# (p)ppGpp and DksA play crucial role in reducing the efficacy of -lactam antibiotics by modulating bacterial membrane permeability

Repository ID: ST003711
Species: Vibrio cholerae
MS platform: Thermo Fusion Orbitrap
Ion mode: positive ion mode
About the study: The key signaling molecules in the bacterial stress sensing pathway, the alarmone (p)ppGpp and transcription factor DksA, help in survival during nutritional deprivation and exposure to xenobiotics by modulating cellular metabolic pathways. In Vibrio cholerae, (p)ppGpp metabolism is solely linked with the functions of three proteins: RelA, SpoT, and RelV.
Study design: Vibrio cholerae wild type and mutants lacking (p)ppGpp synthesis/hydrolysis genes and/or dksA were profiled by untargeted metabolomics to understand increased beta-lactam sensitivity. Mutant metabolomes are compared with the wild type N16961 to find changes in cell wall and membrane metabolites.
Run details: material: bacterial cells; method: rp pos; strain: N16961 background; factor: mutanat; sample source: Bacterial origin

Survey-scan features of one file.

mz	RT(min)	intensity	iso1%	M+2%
371.1628	9.32	7.8e3	-	-
177.1274	9.35	3.1e4	-	-
393.2976	9.35	2.6e4	-	-
205.1224	9.35	2.4e4	-	-
213.1486	9.35	9.1e3	-	-
267.1593	9.38	3.5e4	-	-
256.2636	9.38	2.8e4	-	-
291.2166	9.38	2.4e4	-	-
167.1431	9.38	1.9e4	-	-
273.2425	9.38	1.4e4	-	-
162.9737	9.38	1.4e4	-	-
257.1512	9.38	1.1e4	-	-
504.3063	9.38	1.0e4	-	-
225.1486	9.44	3.9e4	-	-
214.2529	9.44	3.3e4	-	-
172.1696	9.44	1.8e4	-	-
467.1591	9.44	1.5e4	-	-
374.3286	9.44	1.4e4	-	-
263.1644	9.47	1.5e4	-	-
257.1147	9.50	4.3e4	-	-
235.1330	9.50	3.9e4	-	-
332.2796	9.50	3.7e4	-	-
115.1118	9.50	3.0e4	-	-
87.0442	9.50	2.6e4	-	-
454.2927	9.50	1.6e4	-	-
293.2112	9.50	8.6e3	-	-
195.1380	9.53	2.9e4	-	-
165.1274	9.53	2.6e4	-	-
263.0562	9.53	2.2e4	-	-
605.2372	9.56	3.7e4	-	-
147.1200	9.56	1.5e4	-	-
451.1647	9.56	1.5e4	-	-
303.2895	9.56	1.4e4	-	-
307.1907	9.56	1.4e4	-	-
277.0718	9.56	1.4e4	-	-
457.3499	9.56	1.2e4	-	-
206.1023	9.56	1.1e4	-	-
120.9808	9.56	8.5e3	-	-
140.0319	9.56	8.4e3	-	-
441.2976	9.59	3.3e4	34	-
325.2714	9.59	2.1e4	-	-
478.3679	9.59	2.1e4	-	-
227.2006	9.59	1.9e4	-	-
219.1379	9.59	1.4e4	-	-
148.9752	9.59	9.7e3	-	-
353.2663	9.59	9.7e3	-	-
379.2817	9.62	4.1e4	-	-
170.0965	9.62	4.0e4	-	-
407.3017	9.62	2.8e4	-	-
141.0911	9.62	2.0e4	-	-
239.1251	9.65	1.4e4	-	-
169.1587	9.65	9.9e3	-	-
135.0805	9.68	3.6e4	-	-
237.1489	9.68	2.4e4	-	-
186.1852	9.68	1.8e4	-	-
265.1793	9.68	1.7e4	-	-
107.0856	9.68	8.3e3	-	-
221.1172	9.71	2.1e4	-	-
207.1376	9.71	1.7e4	-	-
189.1274	9.74	2.0e4	-	-
253.1802	9.74	1.7e4	-	-
357.1471	9.74	1.5e4	-	-
823.4827	9.74	1.2e4	-	-
371.1628	9.74	1.1e4	-	-
181.1223	9.74	8.4e3	-	-
90.0550	9.74	7.6e3	-	-
288.2533	9.76	3.8e4	-	-
217.1799	9.76	3.1e4	-	-
237.1459	9.76	2.2e4	-	-
791.4807	9.76	1.7e4	-	-
140.9525	9.76	1.2e4	-	-
213.1250	9.79	2.1e4	-	-
270.2792	9.79	1.9e4	-	-
251.1618	9.79	1.2e4	-	-
121.0165	9.79	9.4e3	-	-
314.3054	9.82	2.7e4	-	-
187.1118	9.82	1.7e4	-	-
816.4471	9.82	1.6e4	-	-
806.4184	9.82	1.5e4	-	-
225.1848	9.82	1.1e4	-	-
801.4363	9.82	9.0e3	-	-
319.0788	9.85	4.4e4	-	-
253.1409	9.85	3.1e4	-	-
321.2061	9.85	9.8e3	-	-
442.3011	9.85	9.0e3	-	-
720.4899	9.85	9.0e3	-	-
333.2999	9.85	8.2e3	-	-
165.0907	9.88	1.6e4	-	-
337.0750	9.91	2.0e4	-	-
465.2612	9.91	1.0e4	-	-
349.1808	9.91	9.0e3	-	-
371.3268	9.94	3.8e4	-	-
370.2512	9.94	3.5e4	-	-
741.4678	9.94	2.9e4	-	-
761.4900	9.94	2.9e4	-	-
395.3133	9.94	2.8e4	-	-
225.1850	9.94	2.3e4	-	-
293.2099	9.94	2.0e4	-	-
243.1955	9.94	1.6e4	-	-
505.2537	9.94	1.5e4	-	-
320.3160	9.94	1.1e4	-	-
367.2819	9.94	1.0e4	-	-
150.1125	9.97	4.1e4	-	-
267.1566	9.97	4.0e4	-	-
289.1410	9.97	3.2e4	-	-
209.1536	9.97	2.7e4	-	-
735.4959	9.97	1.8e4	84	-
297.0825	9.97	1.7e4	-	-
469.2198	9.97	1.5e4	-	-
191.1794	9.97	1.4e4	-	-
700.4888	9.97	1.4e4	-	-
459.3274	9.97	1.2e4	-	-
463.4736	9.97	1.2e4	-	-
784.4973	9.97	1.1e4	-	-
285.1852	9.97	1.1e4	-	-
765.4653	10.00	3.2e4	54	-
386.2262	10.00	3.1e4	-	-
213.1849	10.00	2.6e4	-	-
247.1694	10.00	2.2e4	-	-
413.2663	10.00	1.6e4	-	-
800.4749	10.00	1.3e4	-	-
335.1653	10.00	1.2e4	-	-
785.4637	10.00	1.1e4	-	-
197.1148	10.00	8.6e3	-	-
221.1173	10.03	4.4e4	-	-
257.1511	10.03	3.8e4	-	-
457.3498	10.03	2.4e4	-	-
645.4491	10.03	2.2e4	-	-
219.1743	10.06	4.2e4	-	-
275.2007	10.06	2.7e4	-	-
730.4739	10.06	2.3e4	54	-
454.2928	10.06	2.1e4	-	-
722.4878	10.06	1.7e4	-	-
595.9194	10.06	1.5e4	66	-
94.0652	10.06	1.3e4	-	-
706.5384	10.06	1.1e4	-	-
693.4699	10.06	1.1e4	-	-
774.5276	10.06	1.0e4	-	-
273.1849	10.06	7.9e3	-	-
340.3574	10.12	4.2e4	-	-
237.1850	10.12	4.0e4	-	-
734.4707	10.12	3.0e4	40	-
298.3467	10.12	2.1e4	-	-
719.4866	10.12	2.0e4	-	-
259.2055	10.12	1.8e4	-	-
312.1966	10.12	1.7e4	-	-
742.4706	10.12	1.5e4	-	-
251.2006	10.12	1.4e4	-	-
349.1809	10.12	1.2e4	-	-
754.4781	10.12	1.1e4	-	-
605.5506	10.12	9.6e3	-	-
259.1904	10.15	2.6e4	-	-
728.4835	10.15	2.5e4	-	-
316.3091	10.15	2.5e4	-	-
360.3238	10.15	2.3e4	-	-
320.2923	10.15	2.1e4	-	-
272.2041	10.15	1.6e4	-	-
775.4204	10.15	1.6e4	-	-
573.9064	10.15	1.5e4	-	-
495.4408	10.15	1.4e4	-	-
392.2876	10.15	1.1e4	-	-
746.4930	10.15	7.9e3	-	-
191.1430	10.18	4.3e4	-	-
551.8936	10.18	2.0e4	86	-
722.9893	10.18	1.7e4	-	-
737.9850	10.18	9.0e3	-	-
732.5547	10.21	4.3e4	-	-
217.1587	10.21	4.1e4	-	-
134.0812	10.21	3.6e4	-	-
352.2483	10.21	2.9e4	-	-
353.1080	10.21	2.5e4	-	-
603.5346	10.21	2.2e4	-	-
775.5482	10.21	2.0e4	-	-
772.5184	10.21	1.8e4	-	-
261.1852	10.21	1.6e4	-	-
386.7327	10.21	1.6e4	-	-
317.2116	10.21	1.6e4	-	-
337.1356	10.24	4.2e4	-	-
181.0495	10.24	3.8e4	-	-
978.6444	10.24	3.7e4	-	-
521.4565	10.24	3.5e4	41	-
522.5972	10.24	2.7e4	-	-
325.2375	10.24	1.2e4	-	-
214.1131	10.24	1.2e4	-	-
303.1956	10.24	1.2e4	-	-
549.4155	10.24	1.1e4	-	-
750.5363	10.24	1.1e4	-	-
737.5130	10.24	1.1e4	-	-
366.3732	10.24	1.0e4	-	-
130.1591	10.24	9.6e3	-	-
669.4469	10.27	2.3e4	-	-
529.8804	10.27	2.1e4	-	-
715.4521	10.27	1.9e4	-	-
465.3914	10.27	1.5e4	-	-
532.3583	10.27	1.4e4	-	-
399.7401	10.27	1.3e4	-	-
551.5038	10.27	1.0e4	-	-
333.2999	10.27	8.7e3	-	-
771.5151	10.30	3.2e4	-	-
195.1744	10.30	3.0e4	-	-
766.5586	10.30	2.8e4	46	-
177.1638	10.30	2.4e4	-	-
648.4685	10.30	2.4e4	-	-
347.2192	10.30	2.3e4	-	-
797.5302	10.30	2.0e4	-	-
389.1119	10.30	2.0e4	-	-
824.5223	10.30	1.4e4	-	-
539.2615	10.30	1.2e4	-	-
604.5379	10.30	1.1e4	-	-
507.8675	10.33	3.0e4	-	-
417.1393	10.33	2.5e4	-	-
767.5390	10.33	2.2e4	-	-
680.4798	10.33	2.2e4	49	-
289.2162	10.33	2.2e4	-	-
401.1670	10.33	1.9e4	-	-
759.4476	10.33	1.9e4	-	-
510.3455	10.33	1.5e4	-	-
120.9809	10.33	9.3e3	-	-
257.1359	10.33	7.9e3	-	-
357.2610	10.36	3.2e4	-	-
253.2162	10.36	2.8e4	-	-
749.5335	10.36	2.8e4	-	-
313.2347	10.36	2.8e4	-	-
475.2972	10.36	2.3e4	-	-
556.5302	10.36	1.9e4	-	-
295.2247	10.36	1.8e4	-	-
485.8544	10.36	1.8e4	-	-
792.5739	10.36	1.6e4	-	-
352.3060	10.36	1.5e4	-	-
273.1851	10.36	1.0e4	-	-
670.4509	10.36	9.2e3	-	-
401.2875	10.38	4.3e4	-	-
445.3136	10.38	4.0e4	-	-
489.3400	10.38	3.6e4	-	-
269.2116	10.38	3.2e4	-	-
440.3584	10.38	3.0e4	-	-
391.7540	10.38	2.4e4	54	-
370.7578	10.38	2.2e4	74	-
759.5735	10.38	2.1e4	-	-
396.3321	10.38	1.8e4	-	-
373.7181	10.38	8.1e3	-	-
237.2213	10.38	7.8e3	-	-
484.3846	10.41	3.8e4	-	-
528.4109	10.41	3.7e4	-	-
572.4370	10.41	3.6e4	-	-
616.4630	10.41	3.3e4	-	-
537.5353	10.41	3.2e4	44	-
533.3661	10.41	3.1e4	-	-
577.3926	10.41	3.0e4	-	-
578.5226	10.41	2.7e4	-	-
721.5455	10.41	2.5e4	-	-
660.4896	10.41	2.5e4	-	-
449.3602	10.41	2.5e4	-	-
621.4188	10.41	2.5e4	-	-
665.4446	10.41	2.0e4	-	-
733.5578	10.41	1.8e4	-	-
383.7655	10.41	1.5e4	-	-
467.3579	10.41	1.4e4	-	-
753.4983	10.41	1.3e4	-	-
464.3430	10.41	1.2e4	-	-
127.0754	10.41	1.2e4	-	-
403.1278	10.41	1.1e4	-	-
734.5324	10.41	9.7e3	-	-
378.7466	10.44	4.2e4	62	-
745.4895	10.44	4.1e4	-	-
395.2404	10.44	3.7e4	-	-
315.1944	10.44	2.7e4	-	-
701.4925	10.44	2.1e4	-	-
530.3857	10.44	2.0e4	-	-
390.2850	10.44	2.0e4	-	-
790.4306	10.44	1.5e4	-	-
277.2165	10.44	1.4e4	-	-
715.5091	10.44	1.4e4	-	-
723.9979	10.44	1.3e4	-	-
463.8414	10.44	1.3e4	-	-
774.4590	10.44	1.2e4	-	-
737.0049	10.44	1.1e4	-	-
538.5195	10.44	9.1e3	-	-
709.4803	10.47	4.0e4	99	-
758.5690	10.47	3.9e4	-	-
717.9679	10.47	2.1e4	-	-
724.9762	10.47	1.6e4	90	-
414.4305	10.47	1.5e4	-	-
393.2975	10.47	1.4e4	-	-
355.2845	10.47	1.3e4	-	-
444.4051	10.47	1.3e4	-	-
882.5699	10.47	1.2e4	-	-
312.3625	10.50	4.0e4	-	-
284.3312	10.50	3.2e4	-	-
563.2651	10.50	2.3e4	-	-
422.3030	10.50	1.3e4	-	-
372.3191	10.50	1.0e4	-	-
353.2662	10.50	1.0e4	-	-
429.4051	10.53	4.2e4	34	-
903.5472	10.53	3.6e4	-	-
457.4364	10.53	3.0e4	30	-
590.8668	10.53	2.1e4	-	-
471.4156	10.53	1.9e4	-	-
517.4209	10.53	1.7e4	-	-
598.3522	10.53	1.6e4	-	-
506.1967	10.53	1.6e4	-	-
520.2518	10.53	1.2e4	-	-
246.1174	10.53	1.2e4	-	-
321.2400	10.56	4.3e4	-	-
169.1223	10.56	8.9e3	-	-
109.0761	10.56	7.0e3	-	-
287.2007	10.59	3.8e4	-	-
447.3468	10.59	3.4e4	33	-
685.4358	10.59	3.2e4	47	-
319.2242	10.59	2.5e4	-	-
431.1549	10.59	2.2e4	-	-
469.3288	10.59	2.0e4	-	-
316.2847	10.59	1.1e4	-	-
447.2507	10.62	3.4e4	-	-
650.4763	10.62	3.4e4	39	-
415.1827	10.62	2.0e4	-	-
701.9932	10.62	1.9e4	-	-
559.5175	10.62	1.1e4	-	-
281.0485	10.62	8.9e3	-	-
89.0598	10.62	7.7e3	-	-
531.4079	10.65	3.5e4	28	-
434.2670	10.65	3.2e4	-	-
506.8665	10.65	3.0e4	66	-
369.2315	10.65	2.9e4	-	-
377.1969	10.65	2.7e4	-	-
553.3896	10.65	2.5e4	-	-
371.2244	10.65	1.9e4	-	-
253.2164	10.68	1.9e4	-	-
431.1786	10.68	9.6e3	-	-
205.1951	10.68	9.1e3	-	-
141.1638	10.68	8.3e3	-	-
736.5424	10.68	6.6e3	-	-
312.3262	10.71	4.1e4	-	-
450.3789	10.71	3.4e4	-	-
307.1905	10.71	3.4e4	-	-
329.1724	10.71	2.5e4	-	-
228.1958	10.71	2.0e4	-	-
688.9877	10.71	1.8e4	-	-
438.5034	10.71	1.2e4	-	-
357.7453	10.71	8.4e3	-	-
415.3419	10.74	4.2e4	-	-
703.4532	10.74	3.6e4	-	-
704.4575	10.74	3.1e4	54	-
421.2231	10.74	2.9e4	-	-
695.3533	10.74	2.4e4	-	-
685.7107	10.74	2.2e4	-	-
716.4582	10.74	1.1e4	-	-
686.7041	10.74	8.7e3	-	-
333.2999	10.74	7.6e3	-	-
256.2353	10.74	7.1e3	-	-
498.4001	10.74	7.0e3	-	-
443.2678	10.77	3.1e4	-	-
526.5197	10.77	2.1e4	-	-
323.2193	10.77	1.9e4	-	-
668.6565	10.77	1.5e4	-	-
664.2806	10.77	1.0e4	-	-
169.3264	10.77	5.8e3	-	-
465.2495	10.80	2.9e4	-	-
708.4732	10.80	2.1e4	80	-
690.2815	10.80	1.2e4	-	-
391.2246	10.80	1.1e4	-	-
700.4848	10.80	7.3e3	122	-
323.2557	10.83	3.5e4	-	-
695.4647	10.83	2.6e4	94	-
371.7089	10.83	1.9e4	-	-
352.7393	10.83	1.5e4	-	-
705.4603	10.83	1.4e4	-	-
764.4177	10.83	1.0e4	-	-
467.1022	10.83	8.4e3	-	-
355.7341	10.86	3.1e4	58	-
359.7089	10.86	3.0e4	44	-
669.0660	10.86	1.8e4	-	-
659.9641	10.86	1.7e4	-	-
200.2009	10.86	1.6e4	-	-
675.4754	10.86	1.3e4	87	-
703.9524	10.86	9.0e3	-	-
328.2847	10.89	4.2e4	-	-
282.2793	10.89	2.9e4	-	-
414.3215	10.89	2.8e4	-	-
683.4645	10.89	2.2e4	114	-
682.4547	10.89	1.0e4	-	-
223.2057	10.89	9.8e3	-	-
265.2525	10.89	9.5e3	-	-
466.2929	10.92	3.3e4	-	-
573.4001	10.92	2.3e4	-	-
617.4267	10.92	2.3e4	-	-
443.2979	10.92	1.0e4	-	-
247.2057	10.92	7.7e3	-	-
669.6604	10.92	7.4e3	-	-
445.1706	10.95	1.6e4	-	-
365.7389	10.95	1.5e4	-	-
277.2166	10.95	1.1e4	-	-
350.7150	10.98	3.9e4	39	-
740.5358	10.98	2.2e4	-	-
342.7263	10.98	1.7e4	-	-
429.1983	10.98	1.7e4	-	-
797.5301	10.98	1.2e4	-	-
344.2256	10.98	1.2e4	-	-
384.7461	10.98	1.2e4	-	-
711.9698	10.98	1.0e4	-	-
